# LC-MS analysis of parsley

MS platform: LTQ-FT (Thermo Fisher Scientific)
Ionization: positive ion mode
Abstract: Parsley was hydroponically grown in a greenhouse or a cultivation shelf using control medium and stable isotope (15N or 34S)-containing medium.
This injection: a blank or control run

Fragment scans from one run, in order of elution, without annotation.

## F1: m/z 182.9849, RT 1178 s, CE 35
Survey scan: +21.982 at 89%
141.8561 ... 100
164.9430 ... 4

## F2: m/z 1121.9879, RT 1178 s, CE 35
666.0571 ... 6
766.4188 ... 5
778.0879 ... 16
858.3258 ... 6
878.1677 ... 19
890.1594 ... 38
891.1257 ... 7
970.1824 ... 5
990.1648 ... 100
991.1160 ... 16

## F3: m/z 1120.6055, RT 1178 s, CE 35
653.8089 ... 20
877.2845 ... 25
889.8336 ... 11
988.6636 ... 5
990.0413 ... 100
1088.9819 ... 12

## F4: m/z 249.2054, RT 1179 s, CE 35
114.9055 ... 32
117.0483 ... 11
161.1670 ... 5
172.9914 ... 100
174.8465 ... 9
203.1083 ... 15
209.0223 ... 5
220.7999 ... 5
226.0411 ... 5
231.0222 ... 26

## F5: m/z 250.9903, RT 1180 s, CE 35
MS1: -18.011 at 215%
117.0063 ... 8
136.1288 ... 10
136.9478 ... 5
180.1329 ... 6
180.9518 ... 9
193.1515 ... 5
205.1804 ... 7
210.0011 ... 9
222.8191 ... 5
232.9496 ... 100

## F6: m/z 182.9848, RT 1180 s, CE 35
141.8554 ... 100
165.0460 ... 5

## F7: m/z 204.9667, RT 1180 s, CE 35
149.0795 ... 30
158.9333 ... 100
161.0716 ... 54
163.0191 ... 45
163.9521 ... 44
177.0011 ... 65
178.9636 ... 10
181.9652 ... 20
187.0433 ... 85
190.0004 ... 56

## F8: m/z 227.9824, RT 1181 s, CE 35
186.9813 ... 100
210.0348 ... 12

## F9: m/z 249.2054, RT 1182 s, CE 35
100.9174 ... 4
114.9602 ... 37
116.9878 ... 11
172.9940 ... 100
174.9319 ... 7
193.1333 ... 14
203.0395 ... 7
208.0155 ... 6
221.0052 ... 5
231.0400 ... 33

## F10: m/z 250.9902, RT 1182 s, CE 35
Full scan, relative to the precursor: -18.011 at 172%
136.0631 ... 13
174.9420 ... 18
180.1433 ... 13
181.1096 ... 12
191.2004 ... 7
205.0556 ... 13
209.0231 ... 20
210.0376 ... 20
232.9546 ... 100
235.0008 ... 19

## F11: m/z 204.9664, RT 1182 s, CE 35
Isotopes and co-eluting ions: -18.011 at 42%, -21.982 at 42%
149.0862 ... 25
158.9469 ... 100
160.9874 ... 29
163.0822 ... 60
164.0686 ... 54
174.9921 ... 9
176.9755 ... 55
181.9876 ... 25
187.0312 ... 59
189.8687 ... 37

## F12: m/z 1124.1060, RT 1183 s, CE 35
778.3391 ... 23
780.2593 ... 74
880.1982 ... 100
892.5134 ... 28
991.0552 ... 70
992.3163 ... 38

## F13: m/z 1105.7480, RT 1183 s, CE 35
1064.5947 ... 100
1065.4800 ... 27

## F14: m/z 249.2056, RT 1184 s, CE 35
100.9411 ... 6
114.8654 ... 32
116.8676 ... 10
123.0353 ... 6
173.0007 ... 100
193.0291 ... 10
202.9227 ... 5
207.9693 ... 6
220.9888 ... 11
230.9266 ... 27

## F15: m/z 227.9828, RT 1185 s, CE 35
186.9341 ... 100
207.9963 ... 4
209.8449 ... 17
212.1474 ... 8

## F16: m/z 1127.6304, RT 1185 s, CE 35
1101.3236 ... 100

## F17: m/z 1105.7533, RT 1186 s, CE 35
762.3220 ... 75
1025.2632 ... 100

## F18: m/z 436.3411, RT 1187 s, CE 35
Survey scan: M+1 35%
278.9842 ... 7
391.1476 ... 100
417.7146 ... 5
419.2603 ... 3

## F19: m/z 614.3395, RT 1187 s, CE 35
199.0346 ... 12
265.1586 ... 7
491.8779 ... 60
554.8560 ... 29
569.7885 ... 37
571.6179 ... 11
573.1929 ... 28
576.9153 ... 14
578.4344 ... 5
596.7497 ... 100

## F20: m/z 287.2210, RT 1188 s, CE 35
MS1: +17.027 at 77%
162.9458 ... 24
217.1263 ... 25
225.0480 ... 53
231.1727 ... 19
241.0953 ... 38
246.0675 ... 28
258.9070 ... 26
269.2753 ... 100
269.9429 ... 26
271.0592 ... 38

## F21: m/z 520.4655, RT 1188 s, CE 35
319.0593 ... 32
446.0470 ... 16
446.8529 ... 30
475.1263 ... 16
479.0076 ... 77
491.3297 ... 16
492.3128 ... 24
501.7500 ... 100
502.8653 ... 70
513.4487 ... 94

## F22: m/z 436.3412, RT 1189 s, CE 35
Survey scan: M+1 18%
148.9528 ... 7
390.4440 ... 19
391.0796 ... 100
395.1267 ... 5
418.0628 ... 9

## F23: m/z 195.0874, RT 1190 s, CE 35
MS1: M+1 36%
89.0527 ... 5
133.0373 ... 3
137.9928 ... 100
151.1131 ... 5
176.8933 ... 73

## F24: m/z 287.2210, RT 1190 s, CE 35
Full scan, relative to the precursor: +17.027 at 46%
163.0271 ... 31
187.0361 ... 31
198.9698 ... 34
223.0279 ... 26
225.0768 ... 46
241.1891 ... 23
263.8709 ... 23
269.3244 ... 100
270.0616 ... 19
271.0768 ... 25

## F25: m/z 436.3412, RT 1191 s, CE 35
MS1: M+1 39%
148.9453 ... 4
390.9942 ... 100
417.7641 ... 5
418.9440 ... 8
423.0034 ... 4

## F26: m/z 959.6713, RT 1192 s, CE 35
897.4327 ... 100
915.6090 ... 81
927.4270 ... 71
941.8821 ... 50

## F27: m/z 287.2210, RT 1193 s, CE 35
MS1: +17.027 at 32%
162.9079 ... 11
175.1224 ... 12
199.1973 ... 22
222.9391 ... 17
224.9252 ... 43
227.2295 ... 11
245.2066 ... 24
268.1606 ... 22
268.9093 ... 100
270.0964 ... 22

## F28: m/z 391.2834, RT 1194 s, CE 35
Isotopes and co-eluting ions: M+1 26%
149.0262 ... 100
149.8942 ... 65
279.2577 ... 44
280.2190 ... 33
303.0255 ... 33
346.0945 ... 31
349.9854 ... 29
374.0355 ... 73
374.9286 ... 28
379.7401 ... 43

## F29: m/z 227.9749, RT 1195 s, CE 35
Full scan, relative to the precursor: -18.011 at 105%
84.9031 ... 3
182.0851 ... 4
186.8352 ... 100
209.9505 ... 24
212.2097 ... 4

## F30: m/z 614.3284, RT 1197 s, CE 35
344.2594 ... 21
355.2687 ... 22
384.3428 ... 23
535.2615 ... 32
562.8530 ... 19
583.0846 ... 27
595.6642 ... 53
597.0329 ... 100
599.9012 ... 36
601.0998 ... 20

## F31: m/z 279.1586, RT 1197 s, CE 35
148.9254 ... 25
166.9290 ... 24
200.9797 ... 4
204.1534 ... 6
204.9279 ... 100
235.1737 ... 7
237.2753 ... 6
237.9323 ... 16
251.8610 ... 5
261.0592 ... 31

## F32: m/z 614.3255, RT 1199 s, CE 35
507.1661 ... 10
520.8740 ... 32
549.8405 ... 18
567.8304 ... 49
577.8840 ... 10
595.7987 ... 98
596.5143 ... 11
605.7873 ... 100

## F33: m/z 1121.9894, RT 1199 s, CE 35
758.2438 ... 7
766.0469 ... 7
767.0960 ... 8
778.1227 ... 16
779.3193 ... 9
857.9380 ... 8
878.0227 ... 36
890.1340 ... 34
990.1855 ... 100
991.1978 ... 10

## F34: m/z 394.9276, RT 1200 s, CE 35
134.1594 ... 42
293.1518 ... 27
329.2229 ... 33
338.8093 ... 54
351.2939 ... 43
352.0079 ... 37
353.2014 ... 52
367.3933 ... 100
376.8381 ... 47
383.3057 ... 38

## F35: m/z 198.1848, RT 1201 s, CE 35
68.9451 ... 45
80.9845 ... 54
82.9455 ... 88
93.0188 ... 40
94.9508 ... 42
97.0461 ... 100
107.0656 ... 35
114.1163 ... 34
121.0178 ... 45
180.0483 ... 36

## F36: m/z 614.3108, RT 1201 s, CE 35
534.7024 ... 29
539.7497 ... 46
555.2629 ... 22
568.2499 ... 70
577.9772 ... 84
578.8112 ... 57
584.9089 ... 23
595.7253 ... 55
596.8243 ... 100
603.2166 ... 50

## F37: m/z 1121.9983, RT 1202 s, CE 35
555.1914 ... 4
666.3563 ... 7
766.8014 ... 11
778.1364 ... 21
790.1299 ... 6
878.1245 ... 28
879.2007 ... 11
890.2318 ... 36
990.1206 ... 100
991.1240 ... 13

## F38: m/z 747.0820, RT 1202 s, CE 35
608.0569 ... 48
675.8362 ... 67
711.2410 ... 59
718.6885 ... 100
727.3061 ... 37
729.0110 ... 41
730.7117 ... 27

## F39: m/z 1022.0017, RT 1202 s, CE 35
471.0853 ... 7
667.3634 ... 9
678.1975 ... 22
776.1198 ... 13
778.2021 ... 53
790.3265 ... 19
791.1649 ... 12
890.1147 ... 100
891.2351 ... 42
1004.2446 ... 9

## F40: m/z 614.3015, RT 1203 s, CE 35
508.6746 ... 36
524.1351 ... 29
536.8791 ... 37
554.8050 ... 100
567.6529 ... 48
569.5386 ... 38
572.7239 ... 31
595.2938 ... 44
596.2193 ... 24
610.7810 ... 66

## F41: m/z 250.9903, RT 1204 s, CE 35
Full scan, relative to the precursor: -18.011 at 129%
116.9774 ... 8
136.1175 ... 24
174.8577 ... 32
180.0301 ... 10
181.1390 ... 9
205.0478 ... 9
209.0396 ... 27
209.9542 ... 20
233.0004 ... 100
234.8649 ... 17

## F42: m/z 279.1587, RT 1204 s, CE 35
148.9901 ... 25
166.9454 ... 26
201.1476 ... 4
204.8639 ... 100
233.2348 ... 10
236.0024 ... 3
238.0151 ... 17
251.9743 ... 3
260.9697 ... 30
263.0329 ... 3

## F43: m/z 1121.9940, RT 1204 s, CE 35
666.2478 ... 5
766.1206 ... 7
778.1714 ... 16
779.0936 ... 3
790.0115 ... 5
878.1682 ... 19
890.0106 ... 40
890.8530 ... 4
990.1561 ... 100
991.1487 ... 12

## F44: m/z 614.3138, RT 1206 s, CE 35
482.8367 ... 35
487.1068 ... 14
525.9685 ... 34
535.0470 ... 12
541.6500 ... 54
542.8150 ... 37
562.0192 ... 32
596.0536 ... 100

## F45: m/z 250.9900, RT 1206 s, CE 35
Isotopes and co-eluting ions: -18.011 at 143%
98.9594 ... 4
151.0779 ... 3
175.0854 ... 15
179.9661 ... 3
193.2023 ... 4
209.9772 ... 10
215.0258 ... 6
223.0207 ... 5
232.9869 ... 100
235.0206 ... 14

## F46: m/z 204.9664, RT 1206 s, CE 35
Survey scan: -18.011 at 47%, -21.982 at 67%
133.0184 ... 26
135.1197 ... 23
148.9592 ... 45
158.9355 ... 100
160.9118 ... 43
163.0218 ... 22
164.1140 ... 68
177.0078 ... 27
187.0309 ... 82
190.0405 ... 26

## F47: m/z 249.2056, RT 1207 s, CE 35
100.9191 ... 7
114.9149 ... 35
117.0404 ... 26
173.0136 ... 100
175.1561 ... 8
193.0919 ... 14
203.1316 ... 8
205.0714 ... 9
220.8544 ... 9
230.9892 ... 46

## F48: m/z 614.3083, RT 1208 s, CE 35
266.7729 ... 48
512.2797 ... 35
526.1228 ... 36
532.5347 ... 52
552.4691 ... 48
568.0686 ... 100
572.9108 ... 68
591.9835 ... 74
595.9175 ... 30
605.4033 ... 58

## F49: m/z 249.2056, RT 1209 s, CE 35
114.9341 ... 30
116.9818 ... 20
161.0390 ... 5
173.1354 ... 100
174.8425 ... 6
193.0791 ... 11
202.9883 ... 17
205.0636 ... 7
220.8697 ... 5
231.0610 ... 32

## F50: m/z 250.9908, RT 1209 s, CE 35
136.1056 ... 8
137.0614 ... 6
174.9647 ... 19
180.0958 ... 8
208.8439 ... 8
209.9685 ... 12
215.0495 ... 4
222.9931 ... 7
233.0102 ... 100
234.9968 ... 12

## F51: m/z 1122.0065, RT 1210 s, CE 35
666.3387 ... 7
677.9417 ... 5
766.1453 ... 7
778.1604 ... 13
878.1525 ... 18
879.2015 ... 8
890.2202 ... 44
891.1809 ... 7
990.1943 ... 100
991.0750 ... 12

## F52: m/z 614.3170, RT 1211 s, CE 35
557.2824 ... 38
568.0511 ... 44
573.0626 ... 84
577.6846 ... 26
578.8757 ... 60
594.5792 ... 21
595.8359 ... 100
596.6992 ... 77
597.3568 ... 33
606.5440 ... 64

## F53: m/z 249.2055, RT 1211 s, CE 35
101.0122 ... 5
114.8956 ... 30
116.8770 ... 10
172.9836 ... 100
176.9887 ... 3
189.0600 ... 3
193.0911 ... 14
203.0653 ... 6
205.0692 ... 4
230.9674 ... 20

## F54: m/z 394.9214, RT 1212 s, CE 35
173.0534 ... 19
194.2413 ... 17
227.0699 ... 18
237.0892 ... 26
239.1728 ... 23
338.8846 ... 62
349.0610 ... 43
353.9043 ... 100
368.1629 ... 45
377.0991 ... 45

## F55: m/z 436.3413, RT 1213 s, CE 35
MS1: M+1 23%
148.9842 ... 5
260.2050 ... 4
391.1810 ... 100
426.9707 ... 4

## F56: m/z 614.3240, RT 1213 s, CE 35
297.0864 ... 42
480.8248 ... 61
551.1807 ... 81
558.4404 ... 32
568.5615 ... 87
577.6507 ... 81
595.8594 ... 95
596.7089 ... 78
599.8917 ... 32
606.0799 ... 100

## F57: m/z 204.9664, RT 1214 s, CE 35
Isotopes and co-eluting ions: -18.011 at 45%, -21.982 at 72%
109.0083 ... 20
132.9783 ... 36
149.0562 ... 37
158.8894 ... 93
161.1137 ... 59
164.0034 ... 89
177.0198 ... 100
181.9635 ... 28
186.9487 ... 72
190.0245 ... 76

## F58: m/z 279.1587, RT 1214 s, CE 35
134.8615 ... 4
149.0128 ... 36
166.9438 ... 21
204.8791 ... 100
236.2359 ... 6
237.8120 ... 23
254.9317 ... 3
260.9252 ... 22

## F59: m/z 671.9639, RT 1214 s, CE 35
543.2040 ... 48
545.7247 ... 21
560.2194 ... 58
576.0415 ... 100
610.2767 ... 72
625.3773 ... 22
635.9518 ... 69
652.4206 ... 51
653.4150 ... 48
654.2337 ... 64

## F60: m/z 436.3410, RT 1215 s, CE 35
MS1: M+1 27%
390.9814 ... 100
418.0548 ... 8
